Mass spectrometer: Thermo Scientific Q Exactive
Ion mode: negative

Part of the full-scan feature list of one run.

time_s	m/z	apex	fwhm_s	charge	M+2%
433	148.040	2.7e5	15	-	-
433	296.029	2.5e5	9	-	-
433	194.956	2.2e5	30	-	-
434	99.009	8.2e5	22	-	-
434	229.072	3.8e5	15	-	-
434	135.045	3.0e5	67	-	-
434	135.895	2.8e5	20	-	-
434	299.187	2.4e5	11	-	-
434	113.024	2.3e5	57	-	-
434	281.043	2.3e5	6	-	-
434	285.171	2.2e5	15	-	-
434	98.967	1.6e6	27	-	-
434	303.233	5.9e5	66	-	-
434	130.023	4.3e5	11	-	-
434	131.071	2.6e5	126	-	-
434	273.171	9.2e5	9	1	-
434	246.056	4.7e5	23	-	-
434	157.087	4.3e5	18	-	-
434	253.032	3.4e5	12	-	-
435	389.291	1.1e6	110	-	-
435	183.061	4.2e5	26	-	-
435	233.016	3.5e5	10	-	-
435	256.236	8.7e5	50	1	-
435	279.233	6.5e5	46	-	-
435	281.249	6.2e5	78	-	-
435	118.041	3.3e5	34	-	-
435	209.949	1.2e6	10	-	-
435	91.031	5.8e5	5	-	-
435	151.040	2.9e5	22	-	-
435	307.062	2.8e5	7	-	-
435	136.052	2.7e5	32	-	-
436	74.024	3.7e5	35	-	-
437	111.020	7.1e5	18	-	-
437	155.010	5.8e5	14	-	-
437	329.085	1.6e6	13	-	-
437	195.030	1.5e6	11	1	-
437	259.155	4.2e5	21	-	-
437	632.301	3.3e5	15	-	-
437	243.082	3.0e5	20	-	-
437	243.160	1.7e6	11	1	-
437	145.016	2.7e5	2	-	-
439	227.202	2.6e5	152	-	-
439	176.002	2.5e5	17	-	-
439	254.015	1.5e6	99	-	-
439	134.047	1.4e6	19	-	-
439	390.294	2.6e5	96	-	-
440	266.090	2.8e5	15	-	-
440	106.041	9.8e5	1	-	-
440	83.025	3.6e5	21	-	-
441	215.093	6.1e5	39	1	-
441	91.031	1.1e6	12	-	-
441	236.005	3.1e5	86	-	-
442	165.030	2.3e5	18	-	-
442	90.028	7.3e5	14	-	-
442	179.038	6.0e5	16	-	-
442	127.001	4.4e5	39	-	-
442	188.956	2.4e5	17	-	-
444	174.017	3.3e5	16	-	-
444	185.043	2.5e5	8	-	-
445	122.033	3.6e5	192	-	-
445	140.965	3.2e5	14	-	-
446	188.959	2.6e5	5	-	-
449	157.037	1.6e6	17	-	-
450	179.038	7.0e5	6	-	-
450	141.070	3.8e5	6	-	-
450	229.144	3.4e5	21	-	-
452	179.038	6.6e5	4	1	-
452	133.051	2.9e5	13	-	-
453	140.963	3.9e5	4	-	-
455	276.062	3.1e5	10	1	-
456	234.976	2.7e5	42	-	-
456	179.038	6.2e5	2	-	-
456	146.082	4.2e5	9	-	-
457	140.964	3.9e5	3	-	-
457	282.103	7.2e5	11	-	-
457	437.214	7.4e5	6	-	-
457	300.107	3.0e5	9	-	-
457	303.081	2.5e5	8	-	-
458	106.041	2.9e5	3	-	-
458	217.998	2.3e5	4	-	-
459	141.071	4.0e5	3	-	-
459	218.006	3.6e5	43	1	-
459	88.040	2.6e5	19	-	-
459	223.020	4.7e5	40	-	-
460	140.964	4.0e5	2	-	-
460	218.001	2.7e5	4	-	-
461	199.038	2.2e5	9	-	-
461	151.026	9.1e5	10	1	-
461	181.014	2.5e5	13	-	-
462	201.026	1.0e6	45	-	-
465	152.996	3.3e5	8	-	-
465	160.061	1.1e6	8	1	-
466	215.129	6.6e5	12	1	-
468	116.035	8.5e5	14	1	-
468	130.051	5.5e5	14	1	-
469	349.081	4.3e5	8	1	-
469	175.061	2.5e5	26	-	-
469	74.025	3.4e5	5	-	-
472	141.071	3.4e5	5	-	-
473	74.024	2.9e5	1	-	-
